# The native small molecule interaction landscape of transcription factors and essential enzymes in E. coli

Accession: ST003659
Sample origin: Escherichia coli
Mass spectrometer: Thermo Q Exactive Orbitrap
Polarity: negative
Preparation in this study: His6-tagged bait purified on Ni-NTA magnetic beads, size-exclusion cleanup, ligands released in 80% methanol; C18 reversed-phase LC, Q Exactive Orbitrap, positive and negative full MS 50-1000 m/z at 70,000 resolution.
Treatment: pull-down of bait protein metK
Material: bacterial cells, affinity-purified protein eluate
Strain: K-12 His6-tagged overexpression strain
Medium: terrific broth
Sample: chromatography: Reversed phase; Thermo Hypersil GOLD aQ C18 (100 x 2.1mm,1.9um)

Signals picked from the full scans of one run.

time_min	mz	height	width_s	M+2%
4.00	313.165	1.5e4	8	-
4.00	159.084	1.1e4	11	-
4.02	351.166	3.1e4	19	-
4.02	144.073	1.9e4	225	-
4.02	133.065	1.5e4	6	-
4.02	330.308	1.5e4	18	-
4.02	117.044	1.5e4	18	-
4.02	1381.968	1.5e4	17	-
4.04	168.102	1.9e4	78	-
4.07	210.113	3.8e4	27	-
4.07	275.103	2.0e4	5	-
4.07	187.115	1.6e4	133	-
4.07	116.042	1.4e4	13	-
4.09	202.108	3.8e4	29	-
4.09	349.186	3.5e4	27	-
4.09	166.123	3.4e4	19	-
4.09	331.283	2.2e4	282	-
4.09	287.150	2.1e4	23	-
4.09	191.070	1.3e4	9	-
4.11	253.082	1.1e5	8	-
4.11	409.207	1.8e4	32	-
4.11	161.063	1.5e4	20	-
4.13	309.170	5.1e4	8	-
4.13	214.144	2.8e4	9	-
4.13	137.034	2.2e4	283	-
4.13	212.092	1.6e4	41	-
4.15	158.089	2.3e4	286	-
4.15	405.212	2.1e4	31	-
4.15	186.084	1.6e4	12	-
4.15	297.959	1.3e4	17	-
4.15	271.228	1.2e4	10	-
4.17	261.098	1.5e4	35	-
4.17	195.029	1.5e4	24	-
4.17	188.100	1.3e4	14	-
4.19	281.160	1.7e4	57	-
4.19	121.069	1.3e4	11	-
4.22	121.075	2.9e4	5	-
4.22	154.964	1.1e4	6	-
4.24	125.899	8.6e4	60	-
4.24	311.186	5.0e4	8	-
4.24	162.981	1.5e4	20	-
4.24	250.144	1.4e4	14	-
4.26	393.213	6.2e4	14	-
4.26	170.035	2.1e4	114	-
4.26	370.872	1.6e4	10	-
4.28	305.124	1.4e4	9	-
4.28	209.154	1.3e4	15	-
4.28	107.016	1.1e4	8	-
4.30	226.006	2.4e4	110	-
4.30	116.938	2.3e4	91	-
4.30	242.139	1.4e4	6	-
4.30	116.961	1.2e4	13	-
4.32	194.045	9.5e4	8	-
4.32	188.100	1.4e4	19	-
4.32	269.176	1.4e4	10	-
4.34	125.899	1.1e5	9	-
4.34	227.004	2.1e4	87	-
4.34	171.847	2.0e4	87	-
4.34	269.077	1.8e4	19	-
4.34	211.060	1.5e4	28	-
4.34	249.097	1.5e4	12	-
4.34	157.013	1.5e4	9	-
4.34	233.066	1.2e4	12	-
4.36	158.992	1.9e4	120	-
4.36	154.964	1.5e4	13	-
4.39	194.988	2.2e4	46	-
4.39	214.942	1.6e4	51	-
4.39	158.943	1.5e4	28	-
4.41	132.065	1.2e4	17	-
4.43	232.924	1.1e5	143	-
4.43	247.072	3.3e4	5	-
4.43	245.066	1.9e4	24	-
4.43	359.171	1.8e4	79	-
4.43	201.039	1.8e4	13	-
4.43	181.013	1.3e4	19	-
4.43	123.055	1.3e4	14	-
4.43	196.024	1.3e4	9	-
4.45	154.122	2.5e4	5	-
4.45	234.932	1.9e4	134	-
4.45	210.040	1.6e4	20	-
4.45	130.991	1.5e4	15	-
4.45	186.084	1.5e4	15	-
4.45	270.904	1.4e4	17	-
4.47	180.102	1.2e4	13	-
4.51	235.072	3.8e4	6	-
4.51	140.985	2.7e4	262	-
4.51	293.175	1.5e4	56	-
4.54	116.938	2.2e4	15	-
4.54	389.181	1.5e4	34	-
4.56	317.160	8.6e4	20	-
4.56	146.986	5.3e4	28	-
4.56	121.031	4.3e4	61	-
4.56	210.983	2.2e4	17	-
4.56	216.830	2.2e4	98	-
4.56	330.308	1.5e4	9	-
4.56	221.066	1.5e4	10	-
4.56	209.154	1.5e4	15	-
4.58	174.949	1.9e4	116	-
4.58	109.039	1.7e4	42	-
4.62	189.127	1.7e4	208	-
4.62	269.176	1.5e4	5	-
4.64	279.087	2.7e4	5	-
4.64	127.002	1.8e4	168	-
4.64	204.087	1.6e4	22	-
4.64	350.838	1.5e4	51	-
4.66	207.138	7.2e4	18	-
4.66	226.071	4.9e4	11	-
4.66	116.042	1.5e4	19	-
4.66	117.045	1.4e4	17	-
4.66	1381.970	1.4e4	9	-
4.68	451.254	2.5e4	20	-
4.68	169.069	1.5e4	10	-
4.68	271.228	1.4e4	15	-
4.71	305.124	1.4e4	10	-
4.71	250.144	1.3e4	15	-
4.73	165.058	1.1e5	9	-
4.73	290.893	1.3e4	8	-
4.75	226.108	1.7e4	18	-
4.75	195.138	1.6e4	43	-
4.75	157.013	1.5e4	9	-
4.77	149.063	2.6e4	216	-
4.77	137.096	1.2e4	11	-
4.79	125.899	8.6e4	31	-
4.79	267.123	5.2e4	78	-
4.79	207.102	1.6e4	61	-
4.81	182.008	3.6e4	9	-
4.81	174.961	1.7e4	19	-
4.81	167.107	1.7e4	63	-
4.81	162.981	1.7e4	26	-
4.81	257.239	1.4e4	20	-
4.81	144.054	1.4e4	13	-
4.83	186.981	1.9e4	9	-
4.83	116.024	1.6e4	9	-
4.83	405.213	1.4e4	11	-
4.85	285.207	2.5e4	9	-
4.85	233.924	1.9e4	18	-
4.85	210.040	1.5e4	13	-
4.85	287.150	1.5e4	11	-
4.85	201.039	1.5e4	20	-
4.85	231.050	1.2e4	9	-
4.88	133.065	1.6e4	51	-
4.90	269.078	1.6e4	14	-
4.92	330.308	1.3e4	17	-
4.92	188.100	1.3e4	23	-
4.94	150.063	1.6e4	88	-
4.96	209.118	1.7e4	184	-
4.96	341.288	1.6e4	11	-
4.98	201.149	2.1e4	45	-
5.02	202.108	1.6e4	19	-
5.02	134.046	1.6e4	23	-
5.02	237.134	1.5e4	23	-
5.05	179.034	2.7e4	225	-
5.05	171.847	2.1e4	18	-
5.05	212.092	1.7e4	23	-
5.05	271.155	1.5e4	31	-
5.05	196.024	1.4e4	11	-
5.07	125.899	9.7e4	25	-
5.07	155.946	5.4e4	242	-
5.07	174.961	1.7e4	18	-
5.07	109.039	1.5e4	10	-
5.07	132.065	1.4e4	14	-
5.07	251.128	1.3e4	17	-
5.11	271.191	3.4e4	5	-
5.11	155.030	3.3e4	9	-
5.11	225.185	1.6e4	6	-
5.13	194.939	4.2e4	195	-
5.13	242.103	1.7e4	28	-
5.13	221.066	1.5e4	20	-
5.15	156.943	3.7e4	70	-
5.15	391.197	2.3e4	117	-
5.15	275.150	1.8e4	52	-
5.15	207.102	1.5e4	9	-
5.17	133.065	1.7e4	15	-
5.19	173.956	1.0e5	254	-
5.19	174.954	6.7e4	261	-
5.19	302.985	2.4e4	106	-
5.19	233.066	1.9e4	27	-
5.19	285.098	1.5e4	9	-
5.22	195.050	2.2e4	96	-
5.22	249.097	1.8e4	18	-
5.22	389.181	1.3e4	24	-
5.24	313.931	3.4e4	69	-
5.24	118.997	3.3e4	109	-
5.24	166.983	3.1e4	189	-
5.24	153.966	2.2e4	194	-
5.24	230.945	1.9e4	11	-
5.24	165.091	1.9e4	114	-
5.26	166.992	2.0e4	9	-
5.26	161.035	1.9e4	221	-
5.26	371.171	1.6e4	15	-
5.26	107.016	1.5e4	20	-
5.28	208.934	4.1e4	74	-
5.28	193.086	3.0e4	217	-
5.28	196.894	3.0e4	11	-
5.28	171.977	2.8e4	189	-
5.28	315.181	2.2e4	78	-
5.28	193.035	1.9e4	99	-
5.28	154.964	1.6e4	20	-
5.30	235.953	7.8e4	50	-
5.30	290.893	4.8e4	18	-
